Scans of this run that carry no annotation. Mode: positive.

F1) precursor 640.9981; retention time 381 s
[147.999,38]; [185.026,97]; [306.905,57]; [339.294,52]; [402.262,89]; [407.181,32]; [408.045,30]; [457.982,80]; [475.420,47]; [514.703,40]
[515.164,63]; [523.172,63]; [531.065,70]; [539.135,46]; [539.209,61]; [543.263,42]; [561.376,36]; [568.975,73]; [596.933,50]; [599.096,100]
[602.005,62]; [602.047,86]; [602.197,36]; [606.038,47]; [638.352,70]; [638.396,33]

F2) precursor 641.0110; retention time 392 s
[188.065,52]; [218.126,54]; [306.920,57]; [340.961,52]; [374.971,60]; [375.263,52]; [463.229,39]; [463.821,52]; [498.983,50]; [506.018,40]
[524.668,34]; [525.276,42]; [526.270,34]; [526.991,52]; [529.743,48]; [538.904,36]; [542.189,37]; [555.127,39]; [581.293,51]; [583.896,49]
[585.265,43]; [593.146,52]; [601.962,46]; [602.024,86]; [622.031,37]; [638.728,40]; [639.333,39]; [639.399,100]

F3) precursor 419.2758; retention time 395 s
[171.062,9]; [245.036,9]; [289.200,10]; [313.213,14]; [316.223,9]; [337.909,12]; [341.247,11]; [358.239,7]; [397.168,10]; [419.277,100]

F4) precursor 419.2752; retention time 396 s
[98.973,5]; [113.051,3]; [123.045,6]; [142.058,6]; [162.136,5]; [171.046,2]; [228.130,5]; [267.182,5]; [289.992,3]; [291.243,5]
[293.136,9]; [294.136,6]; [313.071,5]; [315.229,4]; [328.299,7]; [338.189,6]; [348.186,3]; [395.169,3]; [415.180,4]; [416.196,4]
[419.277,100]

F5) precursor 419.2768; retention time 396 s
[112.043,2]; [127.038,4]; [128.045,5]; [142.058,3]; [146.004,4]; [171.057,3]; [272.924,4]; [293.127,3]; [296.194,3]; [297.205,2]
[313.095,4]; [319.181,8]; [360.963,4]; [383.448,3]; [406.053,1]; [419.276,100]

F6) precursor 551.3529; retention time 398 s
[174.878,8]; [199.102,8]; [204.977,6]; [211.144,6]; [215.079,6]; [225.986,8]; [262.005,6]; [303.139,10]; [331.852,6]; [365.206,6]
[390.744,8]; [430.186,9]; [432.201,6]; [450.192,6]; [469.222,6]; [475.240,17]; [478.804,5]; [495.340,6]; [544.725,4]; [551.351,100]

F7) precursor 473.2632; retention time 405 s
[129.101,12]; [134.979,19]; [135.987,9]; [163.149,8]; [176.990,12]; [177.168,9]; [189.041,6]; [195.005,7]; [221.124,6]; [235.031,8]
[244.788,6]; [248.233,12]; [322.208,8]; [335.256,7]; [339.284,33]; [344.898,6]; [345.948,9]; [379.286,13]; [414.215,8]; [414.978,9]
[417.221,6]; [457.214,6]; [473.270,100]

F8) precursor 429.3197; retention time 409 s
[220.276,7]; [245.104,7]; [271.944,8]; [285.104,17]; [299.189,4]; [423.180,9]; [429.319,100]

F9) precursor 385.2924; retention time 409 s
[115.967,7]; [140.066,7]; [181.943,10]; [215.139,9]; [224.029,10]; [229.856,4]; [231.132,9]; [234.917,6]; [255.093,8]; [262.074,12]
[266.132,5]; [296.178,7]; [298.088,12]; [324.321,17]; [337.198,7]; [382.410,10]; [385.290,100]

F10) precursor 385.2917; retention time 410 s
[136.931,12]; [294.066,8]; [324.300,14]; [345.336,10]; [366.253,10]; [367.001,10]; [385.295,100]

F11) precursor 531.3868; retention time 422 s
[171.042,11]; [181.165,17]; [219.176,8]; [235.016,10]; [258.026,11]; [282.214,10]; [311.245,13]; [338.923,12]; [357.091,13]; [377.988,13]
[431.030,7]; [476.252,19]; [529.350,14]; [529.641,8]; [531.393,100]

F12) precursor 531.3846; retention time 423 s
[157.048,6]; [181.991,6]; [227.128,12]; [245.153,8]; [251.040,6]; [321.079,11]; [346.165,7]; [356.326,7]; [360.241,8]; [370.158,8]
[388.199,5]; [401.226,10]; [405.983,3]; [409.034,4]; [410.975,5]; [412.477,4]; [413.059,15]; [416.196,5]; [452.995,4]; [474.335,6]
[476.177,8]; [492.709,5]; [531.389,100]

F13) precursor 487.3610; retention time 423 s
[125.100,4]; [133.104,21]; [134.106,4]; [147.085,6]; [148.959,6]; [194.874,6]; [205.059,4]; [241.157,7]; [254.958,5]; [306.813,7]
[377.306,6]; [386.204,2]; [394.214,5]; [399.161,4]; [400.801,4]; [411.285,4]; [427.188,3]; [487.363,100]

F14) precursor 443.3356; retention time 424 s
[200.026,11]; [256.096,9]; [282.316,15]; [319.927,5]; [327.234,8]; [344.982,7]; [360.239,9]; [362.150,8]; [382.232,10]; [409.250,6]
[419.101,8]; [443.337,100]

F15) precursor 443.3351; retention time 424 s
[134.950,7]; [169.896,7]; [191.072,6]; [212.130,6]; [255.086,6]; [263.134,8]; [277.818,5]; [307.061,3]; [333.079,5]; [341.233,5]
[342.113,5]; [355.006,5]; [385.207,6]; [440.417,6]; [441.215,4]; [443.331,100]

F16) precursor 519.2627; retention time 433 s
[122.974,7]; [135.001,19]; [184.831,11]; [190.969,16]; [206.892,13]; [299.132,16]; [307.116,13]; [370.786,12]; [378.852,12]; [385.245,11]
[387.234,9]; [399.227,9]; [405.020,14]; [442.801,12]; [447.280,6]; [456.266,14]; [517.298,7]; [519.266,100]

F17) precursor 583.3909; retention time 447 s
[176.030,9]; [240.970,15]; [298.964,8]; [306.803,9]; [322.041,11]; [327.872,6]; [344.989,9]; [397.242,10]; [456.952,5]; [523.331,12]
[525.276,6]; [557.930,5]; [558.022,18]; [583.391,100]

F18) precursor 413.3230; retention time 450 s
[157.030,9]; [183.973,8]; [201.117,13]; [208.918,8]; [213.086,10]; [253.988,13]; [273.139,14]; [288.814,10]; [319.086,5]; [344.153,12]
[356.216,7]; [369.144,11]; [411.311,6]; [413.324,100]

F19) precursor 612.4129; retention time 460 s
[177.978,59]; [198.857,76]; [250.108,54]; [281.895,69]; [283.163,44]; [284.262,55]; [368.939,67]; [391.108,54]; [399.401,52]; [435.125,100]
[469.254,43]; [493.305,53]; [496.848,35]; [526.974,41]; [546.153,39]; [592.450,37]; [604.887,31]; [609.402,85]

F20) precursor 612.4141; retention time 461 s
[167.977,8]; [189.060,8]; [204.994,13]; [211.052,6]; [221.088,10]; [243.136,8]; [246.103,10]; [265.032,7]; [329.049,12]; [332.203,16]
[339.244,9]; [358.220,12]; [371.225,16]; [394.394,5]; [435.196,9]; [446.172,9]; [447.175,9]; [447.297,9]; [463.309,6]; [506.872,4]
[513.284,9]; [609.266,6]; [612.411,100]

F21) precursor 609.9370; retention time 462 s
[117.093,100]; [140.907,57]; [162.045,32]; [184.888,23]; [194.021,36]; [203.184,35]; [242.938,27]; [243.145,34]; [283.259,29]; [357.142,69]
[371.157,30]; [371.264,53]; [373.115,42]; [389.253,61]; [396.217,56]; [473.168,24]; [520.937,32]; [539.996,37]; [541.882,21]; [566.105,22]

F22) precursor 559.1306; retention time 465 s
[125.062,9]; [139.040,11]; [149.038,12]; [200.862,12]; [223.062,8]; [225.067,7]; [227.037,18]; [229.028,9]; [229.084,8]; [249.143,12]
[263.146,14]; [269.002,9]; [285.060,11]; [294.142,7]; [300.051,11]; [326.972,9]; [352.112,9]; [357.066,7]; [358.064,13]; [359.080,6]
[360.083,7]; [373.093,9]; [385.034,13]; [433.051,7]; [500.265,7]; [502.177,7]; [550.099,7]; [559.134,100]

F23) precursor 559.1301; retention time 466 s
[140.904,10]; [181.959,13]; [223.003,7]; [223.065,14]; [225.038,24]; [226.044,14]; [227.047,15]; [228.122,10]; [255.159,5]; [285.029,5]
[286.010,8]; [296.196,8]; [299.056,13]; [299.107,11]; [339.234,7]; [357.074,12]; [364.033,16]; [380.878,11]; [385.228,11]; [425.159,10]
[459.960,11]; [462.990,7]; [515.335,9]; [559.127,100]

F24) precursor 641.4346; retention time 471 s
[171.003,19]; [196.129,11]; [304.801,6]; [391.158,11]; [391.289,6]; [398.736,13]; [411.284,9]; [463.877,6]; [495.755,6]; [637.277,8]
[641.430,100]

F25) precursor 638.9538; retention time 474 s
[117.089,95]; [182.884,76]; [218.925,73]; [233.177,62]; [242.882,72]; [255.159,81]; [278.917,75]; [284.808,70]; [297.181,70]; [302.818,30]
[314.198,100]; [368.205,49]; [371.089,75]; [389.263,75]; [397.023,87]; [490.791,37]; [505.333,45]; [517.394,88]; [520.311,63]; [538.692,50]
[569.431,58]; [604.306,45]

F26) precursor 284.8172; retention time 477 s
[97.038,52]; [107.971,100]; [161.081,75]; [163.134,37]; [183.872,49]; [193.914,54]; [215.122,68]; [230.876,72]; [269.224,37]

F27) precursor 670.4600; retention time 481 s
[178.902,12]; [218.913,10]; [233.172,11]; [247.981,18]; [271.160,14]; [277.167,14]; [282.794,21]; [284.808,17]; [309.047,14]; [369.131,12]
[384.914,11]; [385.226,10]; [391.307,9]; [395.312,9]; [405.809,13]; [412.218,10]; [421.102,14]; [441.791,15]; [502.232,7]; [539.989,13]
[551.109,17]; [590.922,7]; [612.771,10]; [622.014,50]; [623.042,36]; [626.346,13]; [668.426,18]; [670.452,100]

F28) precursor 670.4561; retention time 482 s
[117.091,10]; [140.068,14]; [158.024,12]; [175.136,15]; [232.986,10]; [243.850,17]; [244.839,11]; [281.845,12]; [304.804,10]; [331.954,14]
[359.031,9]; [386.748,10]; [391.074,15]; [407.007,9]; [409.814,27]; [415.016,12]; [421.134,10]; [440.955,15]; [446.725,10]; [447.285,10]
[561.195,11]; [588.167,14]; [590.080,9]; [613.342,10]; [622.028,69]; [633.244,13]; [653.482,15]; [670.450,100]

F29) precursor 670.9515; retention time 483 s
[157.089,35]; [157.112,34]; [172.137,24]; [198.856,27]; [300.771,24]; [307.163,24]; [313.191,34]; [318.887,30]; [331.031,35]; [344.182,27]
[355.060,32]; [356.740,22]; [378.833,28]; [427.011,29]; [433.195,36]; [447.276,37]; [458.849,26]; [493.671,37]; [515.094,40]; [532.960,22]
[586.918,28]; [613.323,23]; [622.032,60]; [623.037,100]; [624.029,28]; [644.581,29]; [668.907,39]; [669.382,34]

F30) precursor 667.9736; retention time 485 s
[177.012,14]; [184.891,10]; [242.845,6]; [331.218,11]; [331.729,8]; [332.216,12]; [348.232,11]; [352.247,6]; [380.209,13]; [391.298,7]
[447.269,12]; [451.356,11]; [452.769,9]; [469.723,6]; [472.889,7]; [502.298,10]; [558.012,7]; [561.360,7]; [563.390,15]; [622.031,100]
[623.027,9]; [623.765,4]; [624.101,14]

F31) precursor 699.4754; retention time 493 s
[176.135,15]; [190.863,13]; [233.918,18]; [268.987,16]; [277.214,13]; [278.827,18]; [313.167,15]; [313.196,8]; [342.964,16]; [356.902,18]
[451.846,14]; [465.914,10]; [469.886,7]; [492.984,15]; [559.153,12]; [559.397,21]; [569.141,9]; [611.324,9]; [663.087,12]; [696.446,12]
[697.475,15]; [699.476,100]

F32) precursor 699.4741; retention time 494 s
[156.949,21]; [219.059,19]; [233.219,22]; [249.030,16]; [265.116,27]; [317.001,11]; [324.805,11]; [368.119,29]; [384.960,17]; [388.705,22]
[419.781,14]; [420.825,13]; [423.117,19]; [429.284,15]; [446.702,19]; [467.791,19]; [522.964,21]; [531.199,13]; [531.240,26]; [532.139,11]
[535.187,9]; [538.168,17]; [563.355,12]; [573.151,16]; [661.031,9]; [696.643,11]; [697.332,17]; [699.465,100]

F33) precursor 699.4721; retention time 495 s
[117.097,15]; [165.064,12]; [175.134,14]; [196.865,9]; [242.854,15]; [254.818,19]; [263.237,13]; [268.993,15]; [342.770,9]; [346.781,11]
[352.815,14]; [369.144,11]; [383.349,7]; [447.306,10]; [448.299,10]; [534.313,8]; [564.397,12]; [658.983,7]; [679.493,8]; [697.107,6]
[697.290,6]; [699.479,100]

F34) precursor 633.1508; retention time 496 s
[165.055,5]; [181.139,4]; [208.048,4]; [211.140,5]; [223.058,8]; [225.063,4]; [226.046,5]; [244.846,4]; [266.992,4]; [267.106,6]
[268.993,7]; [281.054,7]; [284.044,4]; [286.041,4]; [299.062,5]; [300.069,4]; [301.065,7]; [303.065,4]; [324.905,4]; [329.240,6]
[355.066,11]; [356.076,11]; [357.067,9]; [358.065,5]; [374.105,4]; [431.090,10]; [614.384,4]; [633.150,100]

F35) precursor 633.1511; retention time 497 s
[198.188,6]; [223.056,8]; [225.062,7]; [243.853,5]; [259.187,6]; [286.002,4]; [286.995,9]; [288.005,5]; [298.080,4]; [299.063,5]
[301.054,5]; [304.016,4]; [329.177,5]; [329.240,6]; [355.061,4]; [356.012,5]; [358.098,4]; [375.162,4]; [433.182,4]; [457.217,5]
[463.690,3]; [466.975,5]; [467.166,5]; [493.417,5]; [600.366,3]; [613.231,3]; [617.424,4]; [633.144,100]

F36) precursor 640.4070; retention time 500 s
[137.009,16]; [169.157,15]; [171.101,13]; [210.043,16]; [276.833,6]; [285.814,9]; [308.809,10]; [332.972,11]; [361.094,8]; [363.087,8]
[370.777,9]; [400.272,10]; [414.983,7]; [451.840,7]; [467.233,12]; [471.098,10]; [476.281,14]; [497.344,12]; [497.549,7]; [508.725,11]
[535.267,11]; [552.239,5]; [601.325,9]; [619.351,10]; [620.472,9]; [637.143,12]; [637.433,9]; [640.407,100]

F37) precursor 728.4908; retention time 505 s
[120.942,11]; [185.888,11]; [186.129,10]; [284.811,12]; [285.824,6]; [290.911,5]; [315.083,4]; [349.169,8]; [358.765,9]; [369.098,8]
[382.321,5]; [402.813,6]; [447.718,5]; [469.216,3]; [520.718,5]; [531.151,6]; [533.389,6]; [569.287,6]; [586.634,5]; [602.609,7]
[662.468,7]; [688.992,4]; [691.259,5]; [713.068,3]; [725.412,3]; [726.381,4]; [726.874,4]; [728.500,100]

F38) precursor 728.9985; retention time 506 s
[95.085,9]; [110.073,10]; [140.066,12]; [171.063,10]; [184.897,7]; [186.122,19]; [190.902,23]; [191.899,10]; [219.022,10]; [220.059,5]
[227.151,13]; [242.839,8]; [360.966,7]; [361.328,8]; [418.986,9]; [446.706,8]; [514.284,8]; [570.602,11]; [587.536,12]; [638.374,12]
[670.161,13]; [680.411,13]; [712.940,10]; [720.347,12]; [725.373,5]; [726.653,12]; [727.480,15]; [729.004,100]

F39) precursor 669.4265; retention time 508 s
[140.071,12]; [171.060,9]; [212.101,12]; [252.963,10]; [284.280,12]; [285.792,7]; [285.825,12]; [343.202,8]; [344.768,8]; [399.157,10]
[413.262,7]; [424.728,11]; [435.127,12]; [442.980,9]; [446.714,11]; [465.093,5]; [467.118,9]; [483.378,8]; [502.365,9]; [622.030,77]
[623.039,12]; [623.169,6]; [623.965,10]; [647.434,15]; [653.256,6]; [653.447,6]; [667.061,7]; [669.434,100]

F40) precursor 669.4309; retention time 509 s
[145.090,14]; [184.892,13]; [190.908,16]; [200.977,19]; [237.217,6]; [247.260,22]; [268.849,12]; [279.168,13]; [284.816,22]; [285.811,11]
[302.830,12]; [311.294,11]; [349.851,17]; [369.152,11]; [407.163,10]; [408.732,9]; [433.425,8]; [467.400,6]; [473.292,11]; [529.302,12]
[544.117,9]; [608.262,7]; [622.032,100]; [623.034,28]; [625.460,11]; [650.389,13]; [667.392,7]; [669.436,82]

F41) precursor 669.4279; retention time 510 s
[209.015,11]; [210.105,11]; [232.983,9]; [284.819,32]; [344.102,7]; [358.747,8]; [386.769,12]; [386.990,12]; [397.181,8]; [397.831,10]
[412.043,6]; [415.676,6]; [432.694,10]; [446.725,24]; [460.941,14]; [470.328,14]; [473.076,6]; [474.963,7]; [514.986,17]; [532.783,11]
[540.022,8]; [577.485,8]; [591.212,7]; [622.030,85]; [623.058,14]; [624.041,9]; [667.337,6]; [669.426,100]

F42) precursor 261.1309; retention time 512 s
[147.091,13]; [177.070,7]; [183.090,12]; [183.852,12]; [184.101,6]; [194.873,8]; [261.130,100]

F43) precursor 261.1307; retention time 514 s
[149.109,15]; [168.081,10]; [184.100,7]; [219.176,6]; [221.150,13]; [261.132,100]

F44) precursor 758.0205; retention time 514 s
[119.089,95]; [164.008,46]; [192.989,100]; [253.101,61]; [299.114,75]; [307.063,55]; [322.914,46]; [348.980,77]; [367.252,71]; [369.160,32]
[422.946,63]; [432.703,51]; [446.708,94]; [454.970,76]; [501.206,40]; [521.087,37]; [572.977,66]; [574.972,59]; [575.698,25]; [605.597,57]
[617.530,99]; [679.417,84]; [687.446,71]; [751.284,33]

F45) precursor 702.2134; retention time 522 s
[223.064,38]; [225.051,15]; [266.998,11]; [268.007,10]; [270.000,10]; [272.966,10]; [281.053,48]; [285.006,28]; [297.045,11]; [298.092,10]
[299.059,52]; [300.059,31]; [301.057,13]; [303.023,11]; [341.030,28]; [342.006,10]; [355.070,100]; [356.070,47]; [357.070,28]; [358.079,12]
[359.030,41]; [360.029,29]; [371.096,24]; [371.118,25]; [372.101,12]; [429.085,26]; [430.092,10]; [675.955,13]

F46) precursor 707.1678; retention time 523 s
[117.093,3]; [189.840,6]; [190.896,4]; [224.066,5]; [225.031,4]; [253.271,5]; [284.054,6]; [300.059,6]; [342.031,7]; [344.990,5]
[355.065,5]; [356.073,6]; [358.068,4]; [361.031,5]; [362.033,3]; [370.791,6]; [371.814,5]; [394.988,4]; [399.010,4]; [429.089,4]
[432.083,5]; [438.948,5]; [462.112,5]; [465.372,4]; [564.597,5]; [619.989,4]; [624.038,4]; [707.173,100]

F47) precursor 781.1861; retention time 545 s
[122.066,6]; [169.055,8]; [170.033,7]; [207.028,7]; [223.064,18]; [223.776,8]; [224.063,11]; [241.067,8]; [281.057,6]; [285.011,15]
[285.043,7]; [286.015,7]; [305.061,7]; [342.016,7]; [343.051,6]; [356.038,8]; [356.068,8]; [357.071,10]; [359.021,8]; [360.030,8]
[363.015,7]; [372.097,11]; [373.103,7]; [396.242,6]; [396.778,6]; [431.081,11]; [778.397,7]; [781.188,100]

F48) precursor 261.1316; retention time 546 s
[120.082,8]; [191.166,5]; [217.142,6]; [218.080,16]; [261.134,100]

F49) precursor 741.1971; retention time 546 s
[147.064,12]; [149.043,75]; [167.055,52]; [221.085,12]; [222.088,12]; [225.044,57]; [239.097,50]; [240.100,10]; [266.993,22]; [281.055,57]
[297.105,14]; [299.062,100]; [326.958,19]; [340.019,10]; [341.021,52]; [343.021,11]; [344.974,10]; [345.981,17]; [355.066,31]; [359.030,73]
[360.029,25]; [361.027,11]; [372.070,10]; [399.190,10]; [415.050,30]; [415.215,14]; [416.044,18]; [429.094,14]

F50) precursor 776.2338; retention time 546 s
[223.064,33]; [225.021,11]; [225.043,30]; [239.095,11]; [266.999,14]; [281.049,15]; [285.011,14]; [297.083,17]; [299.066,20]; [300.057,11]
[322.033,10]; [341.016,15]; [342.022,17]; [343.015,11]; [355.069,100]; [356.071,56]; [357.062,23]; [359.035,29]; [360.028,10]; [360.137,9]
[371.101,30]; [372.106,13]; [429.088,22]; [431.087,13]; [434.286,9]; [445.118,12]; [446.120,10]; [511.893,11]

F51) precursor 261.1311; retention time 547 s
[167.077,8]; [186.051,5]; [192.868,10]; [220.031,5]; [223.880,4]; [261.132,100]

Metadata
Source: Vibrio mediterranei and Vibrio coralliilyticus
Mass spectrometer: maXis
This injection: method: C18 reversed phase, ESI positive, maXis Q-TOF; treatment: coculture; setting: 28 °C; material: bacterial culture
Project: Metabolomes from O. patagonica - V. mediterranei - V. coralliilyticus co-cultures
Keywords: Coral, vibrio, Coral bleaching
Repository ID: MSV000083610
